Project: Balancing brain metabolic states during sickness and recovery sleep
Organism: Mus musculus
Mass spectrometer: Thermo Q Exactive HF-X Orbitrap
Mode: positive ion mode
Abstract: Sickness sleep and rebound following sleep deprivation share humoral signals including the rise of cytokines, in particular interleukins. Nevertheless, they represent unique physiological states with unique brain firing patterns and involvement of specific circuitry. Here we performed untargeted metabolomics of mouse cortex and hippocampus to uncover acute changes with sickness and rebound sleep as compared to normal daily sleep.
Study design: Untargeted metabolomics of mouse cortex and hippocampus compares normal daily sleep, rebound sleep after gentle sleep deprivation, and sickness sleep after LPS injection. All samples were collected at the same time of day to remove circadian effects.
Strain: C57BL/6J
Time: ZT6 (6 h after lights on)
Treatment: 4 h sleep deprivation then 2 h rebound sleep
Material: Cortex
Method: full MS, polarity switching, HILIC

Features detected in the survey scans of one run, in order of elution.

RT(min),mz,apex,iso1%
7.40,116.061,1.6e6,-
7.40,122.073,1.6e6,-
7.40,212.102,8.9e5,-
7.40,463.146,3.8e5,-
7.42,146.081,2.4e6,-
7.42,231.170,1.8e6,12
7.42,116.081,1.5e6,-
7.44,116.069,1.2e6,-
7.46,170.092,3.5e6,7
7.46,213.016,3.1e5,-
7.50,190.144,6.6e5,-
7.52,125.071,3.1e6,-
7.52,224.128,2.8e6,-
7.52,212.089,9.6e5,-
7.52,391.960,3.8e5,37
7.53,135.101,3.0e6,-
7.55,199.037,1.8e6,5
7.55,313.983,3.3e5,-
7.55,302.100,2.6e5,-
7.57,157.122,3.8e5,-
7.57,221.018,3.0e5,-
7.59,786.163,6.7e5,34
7.59,247.129,4.2e5,-
7.59,306.080,2.6e5,-
7.61,284.099,5.0e6,12
7.61,247.165,2.0e6,12
7.61,189.123,1.7e6,9
7.61,203.052,1.5e6,-
7.61,79.021,4.7e5,-
7.61,127.039,3.0e5,-
7.63,136.076,2.7e6,-
7.63,145.099,2.2e6,-
7.63,143.081,6.8e5,-
7.63,111.117,5.6e5,-
7.63,162.119,5.5e5,-
7.63,101.071,4.6e5,-
7.63,163.118,3.2e5,-
7.65,165.054,4.9e6,-
7.65,180.087,8.9e5,-
7.65,198.097,7.7e5,-
7.65,85.028,5.4e5,-
7.65,153.060,2.6e5,-
7.67,174.085,5.3e6,-
7.67,162.130,1.7e6,-
7.67,102.091,1.5e6,-
7.67,162.127,1.1e6,-
7.67,162.107,8.8e5,-
7.67,162.105,5.9e5,-
7.67,610.183,2.6e5,-
7.69,135.101,3.0e6,-
7.69,98.984,1.4e6,-
7.69,190.082,4.5e5,-
7.69,173.021,3.9e5,-
7.69,429.088,3.9e5,-
7.69,212.077,3.4e5,-
7.69,212.109,2.6e5,-
7.70,247.057,5.2e6,6
7.70,212.119,1.2e6,-
7.70,269.039,1.1e6,-
7.70,430.138,4.9e5,-
7.70,218.110,3.8e5,-
7.70,133.061,3.8e5,-
7.70,225.131,3.6e5,-
7.70,180.159,3.3e5,-
7.70,257.124,3.2e5,-
7.70,219.134,3.1e5,-
7.70,92.058,2.4e5,-
7.72,123.044,3.9e6,9
7.72,119.049,1.8e6,-
7.72,149.051,1.3e6,-
7.72,101.069,1.3e6,-
7.72,275.135,1.2e6,-
7.72,103.039,1.1e6,-
7.72,213.095,9.6e5,-
7.72,438.158,9.2e5,-
7.72,93.061,7.5e5,-
7.72,97.056,7.0e5,-
7.72,428.131,5.7e5,-
7.72,140.011,4.2e5,-
7.72,395.175,3.9e5,-
7.72,121.065,3.5e5,-
7.72,120.052,3.5e5,-
7.72,280.162,3.5e5,-
7.72,233.135,2.9e5,-
7.72,120.072,2.9e5,-
7.72,183.078,2.7e5,-
7.72,137.060,2.6e5,-
7.72,239.128,2.4e5,-
7.72,126.074,2.4e5,-
7.74,130.067,5.2e6,-
7.74,191.105,4.9e6,-
7.74,144.065,3.3e6,6
7.74,125.051,3.2e6,-
7.74,127.076,2.7e6,-
7.74,156.074,2.3e6,-
7.74,147.044,1.8e6,-
7.74,121.056,1.6e6,-
7.74,98.078,1.6e6,-
7.74,95.049,7.8e5,-
7.74,329.005,7.4e5,-
